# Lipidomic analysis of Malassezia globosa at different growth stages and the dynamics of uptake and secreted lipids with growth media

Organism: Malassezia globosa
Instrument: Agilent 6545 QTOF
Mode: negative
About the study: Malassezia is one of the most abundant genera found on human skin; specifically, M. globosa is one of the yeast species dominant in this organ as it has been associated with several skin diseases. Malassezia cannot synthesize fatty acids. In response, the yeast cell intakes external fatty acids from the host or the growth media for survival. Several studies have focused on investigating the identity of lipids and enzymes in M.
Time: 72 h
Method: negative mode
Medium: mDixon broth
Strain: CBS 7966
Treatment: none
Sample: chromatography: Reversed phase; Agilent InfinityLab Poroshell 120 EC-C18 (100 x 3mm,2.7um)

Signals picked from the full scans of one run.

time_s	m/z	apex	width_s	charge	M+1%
1020	177.001	1.1e3	2	-	-
1021	490.316	1.1e3	10	-	-
1021	217.013	1.0e3	5	-	-
1021	104.021	1.0e3	2	-	-
1021	220.027	9.2e2	23	-	-
1021	159.021	9.3e2	2	-	-
1024	173.009	9.6e2	3	-	-
1024	218.032	1.3e3	5	-	-
1025	1178.179	1.9e3	6	-	-
1025	156.014	1.3e3	4	-	-
1026	104.001	1.4e3	14	-	-
1026	1090.126	2.1e3	5	1	42
1026	501.307	9.6e2	4	-	-
1026	191.016	1.9e3	6	-	-
1027	128.999	1.5e3	32	-	-
1027	206.015	1.2e3	7	-	-
1027	129.002	1.2e3	7	-	-
1027	461.331	1.1e3	10	-	-
1028	162.007	9.7e2	3	-	-
1028	247.024	1.2e3	10	-	-
1029	160.009	9.9e2	5	-	-
1029	527.450	1.1e3	7	-	-
1029	218.053	1.0e3	3	-	-
1030	529.321	1.2e3	7	-	-
1031	175.874	1.2e3	3	-	-
1031	102.005	1.0e3	4	-	-
1032	146.012	2.0e3	7	-	-
1032	532.321	1.4e3	24	-	-
1032	177.017	1.0e3	13	-	-
1033	201.023	1.4e3	3	-	-
1033	415.320	1.1e3	4	-	-
1033	125.899	9.7e2	3	-	-
1035	247.025	9.5e2	14	-	-
1035	1179.178	1.7e3	7	1	74
1035	159.025	1.1e3	3	-	-
1036	235.023	1.2e3	19	-	-
1036	161.005	1.1e3	8	-	-
1036	156.014	1.7e3	9	-	-
1037	429.286	1.0e3	20	-	-
1038	217.035	9.6e2	5	-	-
1038	174.024	1.5e3	9	-	-
1038	1089.129	1.4e3	7	-	-
1039	112.007	1.5e3	2	-	-
1039	1029.161	1.5e3	9	-	-
1039	490.324	9.5e2	3	-	-
1039	246.027	1.1e3	5	-	-
1040	173.010	1.1e3	8	-	-
1041	248.025	1.4e3	4	-	-
1041	936.113	1.5e3	8	1	81
1041	381.233	1.1e3	5	-	-
1042	1071.095	1.0e3	7	1	41
1042	159.022	9.5e2	2	-	-
1042	415.323	1.2e3	12	-	-
1042	161.004	1.2e3	2	-	-
1042	246.065	9.8e2	5	-	-
1043	1146.097	9.2e2	8	-	-
1044	1055.046	1.5e3	4	1	97
1044	102.006	1.1e3	7	-	-
1044	1222.131	1.0e3	7	1	56
1044	1098.203	9.1e2	9	-	-
1044	474.312	1.1e3	6	1	48
1044	1147.098	1.0e3	5	-	-
1044	1145.103	9.7e2	5	-	-
1044	275.020	9.6e2	4	-	-
1045	1099.202	1.3e3	9	-	-
1045	162.006	9.6e2	4	-	-
1046	116.928	1.7e3	3	-	-
1046	220.028	1.3e3	2	-	-
1046	218.929	1.9e3	3	-	-
1046	132.868	1.8e3	1	-	-
1047	335.013	1.2e3	3	-	-
1047	1136.271	1.2e3	6	-	-
1047	1030.161	9.8e2	6	-	-
1047	129.003	9.3e2	4	-	-
1048	231.014	1.3e3	4	-	-
1048	145.898	9.8e2	3	-	-
1048	247.022	9.6e2	2	-	-
1048	159.023	9.5e2	2	-	-
1048	1136.276	1.1e3	6	-	-
1049	1140.272	2.0e3	3	1	53
1049	128.001	1.2e3	2	-	-
1049	234.026	1.3e3	9	-	-
1049	193.011	1.1e3	4	-	-
1049	217.035	1.0e3	3	-	-
1049	247.062	1.2e3	4	-	-
1049	160.009	9.5e2	11	-	-
1050	175.874	1.1e3	2	-	-
1050	533.322	9.3e2	8	-	-
1051	221.024	9.5e2	11	-	-
1051	176.020	1.0e3	12	-	-
1051	247.025	9.2e2	4	-	-
1052	490.315	9.3e2	7	-	-
1053	458.317	1.2e3	9	-	-
1053	556.373	9.4e2	4	-	-
1053	163.003	1.3e3	4	-	-
1053	217.034	1.0e3	4	-	-
1053	172.830	9.6e2	11	-	-
1053	154.984	9.1e2	12	-	-
1054	201.056	9.2e2	10	-	-
1056	104.001	1.3e3	3	-	-
